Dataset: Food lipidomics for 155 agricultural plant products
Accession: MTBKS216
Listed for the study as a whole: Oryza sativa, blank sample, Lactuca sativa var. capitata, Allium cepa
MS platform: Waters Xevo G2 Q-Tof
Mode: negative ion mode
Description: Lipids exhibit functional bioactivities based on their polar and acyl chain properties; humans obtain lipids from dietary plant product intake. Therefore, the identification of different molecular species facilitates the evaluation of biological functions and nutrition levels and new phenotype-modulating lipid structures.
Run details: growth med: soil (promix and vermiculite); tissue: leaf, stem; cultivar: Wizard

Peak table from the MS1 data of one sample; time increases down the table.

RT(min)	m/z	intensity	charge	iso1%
6.79	1466.922	1.9e2	-	-
6.79	942.720	1.7e2	-	-
6.79	842.587	4.4e2	-	-
6.79	134.035	3.0e2	-	-
6.80	697.466	2.3e2	-	-
6.80	871.618	2.1e2	-	-
6.80	952.538	1.8e2	-	-
6.80	127.050	1.8e2	-	-
6.80	1131.765	1.7e2	-	-
6.80	1543.889	2.8e2	-	-
6.80	505.505	5.0e2	-	-
6.80	187.943	2.0e2	-	-
6.81	1447.963	5.5e2	-	-
6.81	219.847	2.0e2	-	-
6.81	691.428	4.6e2	-	-
6.81	195.810	4.1e2	-	-
6.81	670.452	2.2e2	-	-
6.82	694.455	5.4e2	-	-
6.82	1131.753	2.8e2	-	-
6.82	505.496	2.5e2	-	-
6.82	952.519	1.8e2	-	-
6.82	542.522	4.2e2	-	-
6.82	942.710	4.2e2	-	-
6.82	320.718	3.8e2	-	-
6.82	139.002	2.0e2	-	-
6.82	1060.836	1.8e2	-	-
6.82	124.051	1.8e2	-	-
6.83	669.447	5.9e2	-	-
6.83	144.884	3.8e2	-	-
6.83	939.537	2.4e2	-	-
6.83	802.537	1.8e2	-	-
6.83	791.423	1.7e2	-	-
6.84	1444.928	5.3e2	-	-
6.84	1467.947	3.9e2	-	-
6.84	1059.798	3.7e2	1	49
6.85	870.621	4.9e2	-	-
6.85	142.882	2.8e2	-	-
6.85	914.708	4.5e2	-	-
6.85	1051.759	1.6e2	-	-
6.85	1441.921	1.6e2	-	-
6.85	672.470	5.2e2	1	39
6.85	698.485	2.7e2	-	-
6.85	1062.826	2.7e2	-	-
6.86	197.807	4.9e2	-	-
6.86	1447.956	4.5e2	-	-
6.86	764.610	2.6e2	-	-
6.86	1060.816	2.2e2	-	-
6.87	144.880	3.9e2	-	-
6.87	697.471	3.8e2	-	-
6.88	763.604	4.1e2	-	-
6.88	322.724	3.1e2	-	-
6.88	694.449	4.4e2	-	-
6.88	846.713	3.1e2	-	-
6.88	767.695	1.7e2	-	-
6.89	605.588	2.7e2	-	-
6.89	320.714	2.0e2	-	-
6.89	1061.805	6.2e2	-	-
6.89	843.595	2.7e2	-	-
6.89	928.699	1.6e2	-	-
6.90	845.703	6.0e2	-	-
6.90	696.472	5.6e2	-	-
6.90	106.040	2.3e2	-	-
6.90	124.053	1.6e2	-	-
6.90	144.877	2.7e2	-	-
6.91	219.849	1.8e2	-	-
6.91	534.494	3.0e2	-	-
6.91	322.715	1.9e2	-	-
6.92	937.536	4.6e2	-	-
6.92	1544.934	3.1e2	-	-
6.92	669.456	5.8e2	-	-
6.92	673.486	2.8e2	-	-
6.92	865.625	2.0e2	-	-
6.92	1061.806	1.9e2	-	-
6.93	694.458	4.0e2	-	-
6.93	845.710	3.3e2	-	-
6.93	322.710	2.5e2	-	-
6.93	826.554	2.3e2	-	-
6.93	139.007	2.1e2	-	-
6.93	579.565	1.9e2	-	-
6.94	870.618	5.1e2	-	-
6.94	1447.943	4.5e2	-	-
6.95	1468.952	2.4e2	-	-
6.95	800.558	2.2e2	-	-
6.95	1448.965	2.4e2	-	-
6.96	691.433	4.0e2	-	-
6.97	533.499	3.6e2	-	-
6.97	681.601	2.1e2	-	-
6.98	694.445	4.1e2	-	-
6.98	673.478	3.8e2	-	-
6.98	671.583	3.2e2	-	-
6.98	187.936	2.4e2	-	-
6.98	106.043	1.8e2	-	-
6.98	698.489	1.7e2	-	-
6.98	125.037	2.0e2	-	-
6.99	197.803	4.4e2	-	-
6.99	144.880	3.8e2	-	-
6.99	669.449	6.2e2	-	-
6.99	769.438	2.7e2	-	-
6.99	107.026	2.2e2	-	-
6.99	913.717	2.2e2	-	-
7.00	320.717	2.2e2	-	-
7.00	938.536	2.8e2	-	-
7.00	199.801	1.8e2	-	-
7.00	868.618	1.7e2	-	-
7.00	734.464	1.6e2	-	-
7.00	121.039	1.6e2	-	-
7.01	673.479	2.7e2	-	-
7.01	134.037	1.7e2	-	-
7.01	697.476	4.4e2	-	-
7.01	1444.960	3.3e2	-	-
7.01	793.612	3.0e2	-	-
7.02	802.553	2.0e2	-	-
7.02	599.539	4.0e2	-	-
7.02	671.574	1.7e2	-	-
7.03	533.503	1.6e2	-	-
7.03	1421.936	3.2e2	-	-
7.03	324.712	2.2e2	-	-
7.04	1447.944	6.6e2	-	-
7.04	561.522	4.1e2	-	-
7.04	951.521	3.3e2	-	-
7.04	136.045	2.2e2	-	-
7.04	937.533	3.6e2	-	-
7.04	842.611	3.0e2	-	-
7.04	320.711	2.2e2	-	-
7.04	691.454	2.1e2	-	-
7.04	756.444	1.6e2	-	-
7.05	696.474	6.4e2	-	-
7.05	1467.934	1.9e2	-	-
7.05	485.287	1.7e2	-	-
7.05	1448.969	3.2e2	-	-
7.05	670.459	3.0e2	-	-
7.05	791.418	2.6e2	-	-
7.05	915.712	3.4e2	-	-
7.05	952.492	3.3e2	-	-
7.06	673.488	2.5e2	-	-
7.06	157.933	1.6e2	-	-
7.06	938.524	3.3e2	-	-
7.07	681.609	5.6e2	-	-
7.07	1448.979	4.7e2	-	-
7.07	691.429	4.2e2	-	-
7.07	130.041	2.3e2	-	-
7.07	951.533	1.7e2	-	-
7.07	794.624	6.8e2	-	-
7.07	842.594	3.6e2	-	-
7.07	199.806	2.4e2	-	-
7.07	672.469	5.1e2	-	-
7.07	144.885	2.7e2	-	-
7.07	144.875	2.5e2	-	-
7.07	1035.812	2.0e2	-	-
7.08	197.806	5.2e2	-	-
7.08	939.543	2.2e2	-	-
7.08	322.721	2.1e2	-	-
7.08	293.177	1.8e2	-	-
7.08	795.624	6.5e2	-	-
7.08	195.811	4.2e2	-	-
7.09	1449.971	3.9e2	-	-
7.09	1027.749	3.2e2	-	-
7.09	793.431	3.0e2	-	-
7.09	673.465	2.8e2	-	-
7.09	769.444	2.7e2	-	-
7.09	1421.961	2.3e2	-	-
7.09	110.032	2.1e2	-	-
7.09	142.882	3.3e2	-	-
7.10	916.727	4.7e2	-	-
7.10	680.553	3.1e2	-	-
7.10	791.403	1.8e2	-	-
7.10	905.709	1.5e2	-	-
7.11	937.535	4.3e2	-	-
7.11	182.838	1.6e2	-	-
7.11	655.597	5.8e2	-	-
7.11	134.034	2.2e2	-	-
7.11	769.452	2.0e2	-	-
7.11	1037.784	1.7e2	-	-
7.11	833.514	1.6e2	-	-
7.12	672.469	4.6e2	-	-
7.12	1443.945	5.3e2	-	-
7.13	144.882	4.3e2	-	-
7.13	871.617	3.4e2	-	-
7.13	796.635	2.4e2	-	-
7.13	656.604	2.0e2	-	-
7.13	322.715	2.4e2	-	-
7.14	187.939	2.6e2	-	-
7.14	110.031	1.9e2	-	-
7.14	761.449	1.8e2	-	-
7.14	148.050	5.9e2	-	-
7.14	1446.958	5.4e2	-	-
7.14	670.460	3.1e2	-	-
7.14	731.438	1.7e2	-	-
7.15	320.716	4.0e2	-	-
7.15	692.427	2.5e2	-	-
7.15	858.674	1.6e2	-	-
7.15	842.592	2.9e2	-	-
7.15	793.445	1.7e2	-	-
7.15	826.563	2.2e2	-	-
7.16	144.876	3.0e2	-	-
7.16	1443.922	6.8e2	-	-
7.16	1448.962	5.6e2	-	-
7.16	673.477	2.3e2	-	-
7.16	1421.966	2.3e2	-	-
7.17	696.462	5.0e2	-	-
